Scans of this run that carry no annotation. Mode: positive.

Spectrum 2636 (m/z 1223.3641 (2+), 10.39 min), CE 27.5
over 50%: m/z 673.5188 / 797.5114
15 to 50%: m/z 623.5047 / 674.5268 / 756.5591 / 856.5876
4 to 15%: m/z 180.7907 / 184.0302 / 204.8188 / 224.3068 / 271.1064 / 503.4295 / 573.4832 / 578.6097 / 618.2543 / 651.5374 / 697.4804 / 747.5008 / 748.5081 / 757.5702 / 798.5139 / 806.5753 / 843.4687 / 857.5972 / 1074.6138 / 1785.5129 / 2238.3259

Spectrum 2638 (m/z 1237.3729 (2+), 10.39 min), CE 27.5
over 50%: m/z 623.5052 / 649.5182 / 673.5214 / 674.5265 / 797.5164 / 856.5888
15 to 50%: m/z 184.0732 / 231.4628 / 239.5147 / 249.1320 / 256.3295 / 265.7938 / 333.7797 / 357.0280 / 395.8678 / 461.8929 / 578.0770 / 651.5364 / 747.5009 / 773.5222 / 798.5114 / 930.0297 / 1093.7363 / 1242.7025 / 1806.0656 / 1824.3457

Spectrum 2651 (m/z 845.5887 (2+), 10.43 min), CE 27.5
over 50%: m/z 184.0738 / 437.5647 / 662.5211 / 827.6559 / 1154.3347 / 1160.3922 / 1591.3374
15 to 50%: m/z 122.4105 / 125.1047 / 128.7009 / 146.9816 / 158.6264 / 178.1566 / 276.3857 / 349.7395

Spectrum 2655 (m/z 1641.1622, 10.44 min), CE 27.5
over 50%: m/z 623.5048 / 673.5179 / 674.5223
15 to 50%: m/z 146.9822 / 624.5076 / 747.4929 / 797.5137 / 798.5144 / 856.5882 / 857.5950
4 to 15%: m/z 182.0235 / 184.0742 / 198.0892 / 218.9366 / 339.2719 / 380.9504 / 491.7129 / 544.5450 / 564.7095 / 601.5213 / 748.4982 / 781.9004 / 806.5739 / 942.2166 / 952.7244

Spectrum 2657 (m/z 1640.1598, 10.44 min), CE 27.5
over 50%: m/z 623.5028 / 673.5186
15 to 50%: m/z 146.9819 / 747.4977 / 797.5104 / 806.5762 / 856.5934
4 to 15%: m/z 143.1494 / 146.9716 / 160.7783 / 166.8794 / 184.0734 / 197.6607 / 566.0463 / 651.5362 / 674.5294 / 877.3058 / 975.4560 / 1123.5570 / 1171.1631
up to 4%: m/z 114.1131 / 146.9918

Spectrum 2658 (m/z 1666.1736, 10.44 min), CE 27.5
over 50%: m/z 673.5211
15 to 50%: m/z 146.9822 / 649.5162 / 773.5135 / 797.5095 / 856.5842
4 to 15%: m/z 125.5098 / 128.7852 / 167.0831 / 168.0221 / 168.2993 / 198.0892 / 270.0533 / 336.9745 / 363.7555 / 381.5341 / 388.8004 / 397.8098 / 458.0686 / 651.5408 / 674.5170 / 798.5177 / 1295.4465 / 1468.3585

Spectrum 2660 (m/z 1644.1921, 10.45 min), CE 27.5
over 50%: m/z 184.0740
4 to 15%: m/z 146.9818 / 673.5147 / 674.5184 / 834.5980
up to 4%: m/z 125.0003 / 157.4902 / 307.8794 / 368.4656 / 1246.8636

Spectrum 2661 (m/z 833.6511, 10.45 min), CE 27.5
over 50%: m/z 184.0740
15 to 50%: m/z 86.0967 / 146.9822 / 650.5231
4 to 15%: m/z 91.9500 / 628.5396 / 649.5190
up to 4%: m/z 60.0811 / 81.0701 / 87.1006 / 125.0007 / 147.9862 / 182.9466 / 261.3289 / 339.2898 / 409.8805 / 556.0456 / 774.5140

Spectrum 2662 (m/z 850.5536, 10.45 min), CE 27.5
over 50%: m/z 146.9823 / 599.5031
15 to 50%: m/z 86.0967 / 577.5243 / 723.5012 / 782.5670
4 to 15%: m/z 76.0501 / 91.9483 / 91.9542 / 92.9138 / 124.1376 / 205.7559
up to 4%: m/z 69.8998 / 111.0265 / 163.9552 / 555.5564

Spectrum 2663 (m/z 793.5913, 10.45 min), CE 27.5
over 50%: m/z 184.0740
4 to 15%: m/z 86.0968 / 91.9483 / 91.9547 / 146.9824 / 185.0773
up to 4%: m/z 124.1153 / 204.1091 / 289.0018 / 385.7803 / 394.3782 / 588.5480 / 734.5161

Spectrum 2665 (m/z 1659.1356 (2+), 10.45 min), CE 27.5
over 50%: m/z 673.5191 / 674.5220 / 756.5543 / 797.5137 / 798.5161 / 856.5839
15 to 50%: m/z 270.0913 / 699.0885 / 711.0378 / 828.6223 / 857.5875 / 1013.9103 / 1075.2749 / 1203.0431 / 1293.3032

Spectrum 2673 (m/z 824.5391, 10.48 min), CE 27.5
over 50%: m/z 146.9823
15 to 50%: m/z 86.0967 / 184.0740 / 551.5060 / 573.4882 / 697.4784 / 756.5560
4 to 15%: m/z 91.9486 / 441.2415
up to 4%: m/z 64.0183 / 91.9545 / 97.8599 / 185.0777 / 188.0098 / 239.2370 / 302.1277 / 305.0615 / 800.4504

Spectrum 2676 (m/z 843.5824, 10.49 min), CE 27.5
over 50%: m/z 91.9537 / 146.9818
15 to 50%: m/z 86.0971 / 95.0860 / 165.8277 / 191.0139 / 236.7719 / 440.5091 / 578.0625 / 750.5026

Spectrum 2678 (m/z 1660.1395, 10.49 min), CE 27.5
over 50%: m/z 146.9819 / 184.0744
15 to 50%: m/z 218.3921 / 330.9099 / 338.4938 / 500.9645 / 599.5071 / 618.4710 / 673.5247 / 674.5201 / 697.4753 / 699.1015 / 723.4997 / 756.5583 / 782.5755 / 918.8582 / 1083.0360 / 1291.1182
4 to 15%: m/z 163.5025 / 182.3334

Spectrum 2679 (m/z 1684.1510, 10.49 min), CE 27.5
over 50%: m/z 146.9816 / 599.5028 / 673.5141 / 723.4984 / 797.5144 / 856.5858
15 to 50%: m/z 171.8289 / 274.2344 / 319.2787 / 373.0206 / 427.6773 / 457.5711 / 577.5217 / 612.5284 / 674.5256 / 782.5630 / 1091.8186 / 1399.1357 / 1427.5135
4 to 15%: m/z 131.2707

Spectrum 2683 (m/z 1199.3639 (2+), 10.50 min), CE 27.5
over 50%: m/z 599.5026 / 673.5197 / 723.4946 / 782.5712 / 797.5161
15 to 50%: m/z 577.5212 / 600.5078 / 674.5253 / 724.5035 / 783.5740 / 798.5146 / 856.5872
4 to 15%: m/z 178.2153 / 198.0902 / 217.0331 / 220.5319 / 257.5334 / 284.8975 / 328.5478 / 535.3825 / 578.5213 / 675.5322 / 783.9622 / 1095.5681

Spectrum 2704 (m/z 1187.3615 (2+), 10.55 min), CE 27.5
over 50%: m/z 577.5238 / 599.5023 / 649.5123 / 723.4915 / 782.5722
15 to 50%: m/z 573.4690 / 600.5078 / 673.5259 / 674.5230 / 697.4785 / 724.5053 / 757.5605 / 773.5119 / 783.5744 / 797.5117 / 832.5872 / 1108.3843 / 1266.1459 / 1469.7664 / 1506.5665 / 1938.5475
4 to 15%: m/z 398.3401 / 409.3929

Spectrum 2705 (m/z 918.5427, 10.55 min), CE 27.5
over 50%: m/z 91.9499 / 146.9819 / 599.5026
15 to 50%: m/z 86.0967 / 577.5186 / 723.4911 / 782.5624
4 to 15%: m/z 97.9668 / 575.7010 / 847.2396

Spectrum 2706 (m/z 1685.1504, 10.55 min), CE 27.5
over 50%: m/z 146.9817 / 599.5078 / 673.5226 / 782.5661
15 to 50%: m/z 175.4556 / 179.8780 / 308.9501 / 590.7573 / 609.2853 / 723.4946 / 960.6997

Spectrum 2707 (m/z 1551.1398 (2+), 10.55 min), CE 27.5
over 50%: m/z 782.5709 / 783.5726
15 to 50%: m/z 404.0409 / 411.3069 / 460.2773 / 594.5862 / 599.5099 / 723.4952 / 756.5477 / 971.6811 / 1148.5122 / 2087.5029

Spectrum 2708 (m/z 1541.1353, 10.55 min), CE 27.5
over 50%: m/z 146.9821 / 599.5009 / 782.5700
15 to 50%: m/z 184.0738 / 198.0902 / 577.5202 / 723.4905
4 to 15%: m/z 120.1001 / 149.7661 / 224.2324 / 334.1250 / 614.4693 / 623.5050 / 683.4865 / 1464.3341

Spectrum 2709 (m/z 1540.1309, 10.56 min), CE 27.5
over 50%: m/z 146.9829 / 184.0749 / 782.5586
15 to 50%: m/z 137.8210 / 152.4240 / 155.8810 / 198.0907 / 249.1319 / 366.3095 / 599.5029 / 723.5031 / 1385.0963 / 1385.4498

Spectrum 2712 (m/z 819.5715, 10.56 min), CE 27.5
over 50%: m/z 184.0739
15 to 50%: m/z 91.9533
4 to 15%: m/z 185.0772 / 299.1008 / 330.1429 / 414.1589

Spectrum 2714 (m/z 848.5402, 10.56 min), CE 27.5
over 50%: m/z 184.0737
15 to 50%: m/z 91.9495 / 222.0142
4 to 15%: m/z 84.0652 / 86.0967 / 120.9669 / 152.0693 / 162.9572 / 291.2686 / 316.0301 / 577.8293 / 632.0741

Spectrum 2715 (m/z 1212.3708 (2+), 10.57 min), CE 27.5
over 50%: m/z 782.5741
15 to 50%: m/z 243.9541 / 599.5095 / 1961.4440

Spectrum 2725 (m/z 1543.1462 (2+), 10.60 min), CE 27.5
over 50%: m/z 599.5031 / 723.4959 / 782.5696 / 783.5730
15 to 50%: m/z 577.5217 / 600.5065 / 724.4995
4 to 15%: m/z 578.5245 / 1543.1514
up to 4%: m/z 467.2529 / 468.2565 / 577.6136 / 601.5104 / 725.5030 / 774.6010 / 775.6036 / 784.5755

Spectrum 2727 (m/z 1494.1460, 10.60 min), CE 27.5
over 50%: m/z 184.0740
up to 4%: m/z 125.0003 / 198.0893 / 734.5735 / 760.5919

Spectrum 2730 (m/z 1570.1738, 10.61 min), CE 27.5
over 50%: m/z 184.0739
4 to 15%: m/z 146.9822 / 599.5055 / 600.5068 / 626.5244
up to 4%: m/z 124.9998 / 184.0978 / 185.0773 / 198.0893 / 263.3619 / 350.0708 / 408.7008 / 548.2599 / 573.4735 / 577.5217 / 578.5277 / 579.5346 / 607.9839 / 625.5161 / 627.5236 / 654.0441 / 723.4994 / 724.5117 / 725.5034 / 760.5965 / 782.5708 / 783.5783 / 809.5958 / 810.6072 / 1493.5487

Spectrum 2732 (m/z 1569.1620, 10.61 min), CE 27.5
over 50%: m/z 146.9823 / 184.0740 / 599.5032
15 to 50%: m/z 577.5200 / 600.5058 / 625.5178 / 626.5181 / 723.4990 / 724.4962 / 749.5117 / 750.5197 / 782.5674 / 783.5702
4 to 15%: m/z 124.9996 / 198.0891 / 286.4146 / 467.2568 / 504.3423 / 578.5304 / 603.5358 / 673.5212 / 674.5292 / 784.5779 / 808.5831 / 809.5933 / 1031.4735 / 1266.2728
up to 4%: m/z 115.6766 / 164.9923

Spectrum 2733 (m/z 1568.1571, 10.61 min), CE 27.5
over 50%: m/z 146.9823 / 184.0740 / 599.5035 / 625.5179 / 782.5690
15 to 50%: m/z 577.5263 / 603.5399 / 723.4938 / 749.5071 / 808.5872
4 to 15%: m/z 198.0900 / 280.2152 / 334.2309 / 353.3716 / 400.7464 / 423.5456 / 578.5310 / 600.5092 / 649.5217 / 724.4925 / 773.5209 / 783.5736 / 841.9990
up to 4%: m/z 125.2305 / 176.5116 / 190.2445 / 200.8950 / 300.3312

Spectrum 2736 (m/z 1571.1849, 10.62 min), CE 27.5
over 50%: m/z 184.0740
4 to 15%: m/z 146.9822 / 185.0766 / 599.5027 / 723.4976 / 782.5725
up to 4%: m/z 124.9998 / 151.8004 / 191.7643 / 198.0897 / 209.0404 / 226.5972 / 375.9638 / 577.5227 / 578.1562 / 597.4450 / 600.5004 / 601.5089 / 608.1285 / 626.5170 / 627.5287 / 724.5051 / 810.6164

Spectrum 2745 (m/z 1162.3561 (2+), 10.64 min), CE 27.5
over 50%: m/z 599.5030 / 723.4958 / 782.5696
15 to 50%: m/z 577.5206 / 600.5059 / 724.4991 / 783.5729
4 to 15%: m/z 467.2526 / 578.5233
up to 4%: m/z 188.0081 / 198.0895 / 265.2533 / 441.2388 / 478.3322 / 526.3313 / 577.6129 / 600.4095 / 723.3594 / 774.6044 / 784.5723

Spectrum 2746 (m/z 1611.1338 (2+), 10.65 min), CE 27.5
over 50%: m/z 599.5032 / 723.4965 / 782.5699 / 783.5732
15 to 50%: m/z 577.5163 / 600.5060 / 724.5005
4 to 15%: m/z 578.5287 / 1543.1405
up to 4%: m/z 327.7501 / 383.3291 / 389.2292 / 421.3006 / 456.2398 / 467.2513 / 808.3730 / 1216.3567 / 1439.6290 / 1542.1526 / 1666.1169 / 2215.8909

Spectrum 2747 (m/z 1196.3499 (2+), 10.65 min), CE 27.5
over 50%: m/z 599.5032 / 723.4961 / 782.5692
15 to 50%: m/z 577.5224 / 600.5070 / 724.5006 / 783.5727
4 to 15%: m/z 578.5241
up to 4%: m/z 203.5630 / 206.4364 / 231.2468 / 467.2548 / 699.0908 / 1022.2721 / 1542.1379 / 1543.1162

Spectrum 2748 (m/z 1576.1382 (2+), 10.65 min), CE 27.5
over 50%: m/z 599.5033 / 723.4955 / 782.5698
15 to 50%: m/z 577.5203 / 600.5070 / 724.4987 / 783.5732
4 to 15%: m/z 578.5234 / 784.5793 / 1542.1294 / 1543.1587
up to 4%: m/z 423.6944 / 484.7111 / 599.6047 / 707.2186 / 725.5046 / 774.6030 / 783.6750 / 1126.7456 / 1167.6587 / 1308.4530 / 1955.6359 / 2176.1062

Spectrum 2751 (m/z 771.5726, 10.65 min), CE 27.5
over 50%: m/z 184.0741
4 to 15%: m/z 185.0778
up to 4%: m/z 86.0967 / 91.9488 / 91.9551 / 104.1074 / 580.8958

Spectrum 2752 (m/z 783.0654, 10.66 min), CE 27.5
over 50%: m/z 146.9824
15 to 50%: m/z 86.0967 / 577.5209 / 599.5038
4 to 15%: m/z 91.9512 / 184.0741 / 467.2542 / 723.4955
up to 4%: m/z 57.0705 / 67.0547 / 69.0703 / 81.0702 / 83.0861 / 83.9006 / 95.0861 / 109.1017 / 123.1180 / 220.0733 / 239.2371 / 441.2411 / 449.5217 / 600.5029 / 779.2182

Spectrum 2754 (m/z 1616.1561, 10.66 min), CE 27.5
over 50%: m/z 599.5052 / 673.5222
15 to 50%: m/z 146.9819 / 577.5266 / 590.7241 / 600.5126 / 723.4979 / 782.5719 / 797.5154 / 856.5981 / 1288.5010
4 to 15%: m/z 117.3224 / 133.1640 / 157.7036 / 162.8810 / 184.0736 / 193.3776 / 202.6239 / 208.8459 / 238.7182 / 252.1417 / 336.9314 / 438.8544

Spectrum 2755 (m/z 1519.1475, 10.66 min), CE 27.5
over 50%: m/z 184.0740
4 to 15%: m/z 760.5927
up to 4%: m/z 125.0004 / 146.9823 / 198.0893 / 418.9572 / 610.7388 / 850.3793 / 905.7906 / 1386.8645

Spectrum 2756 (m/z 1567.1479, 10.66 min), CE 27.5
over 50%: m/z 146.9820 / 184.0733 / 599.5042 / 723.4954 / 782.5789
15 to 50%: m/z 285.6149 / 292.9036 / 334.2685 / 435.5086 / 504.3561 / 577.5235 / 600.5055 / 623.5037 / 670.8229 / 749.5460 / 832.8784
4 to 15%: m/z 119.6492 / 131.1556 / 149.0604 / 151.6750 / 179.4877

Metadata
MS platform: Thermo Q Exactive Orbitrap
Run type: pooled QC
This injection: material: Blood (plasma); chromatography: Reversed phase; Thermo Acclaim C30 (150 x 2.1mm,3um)
Study: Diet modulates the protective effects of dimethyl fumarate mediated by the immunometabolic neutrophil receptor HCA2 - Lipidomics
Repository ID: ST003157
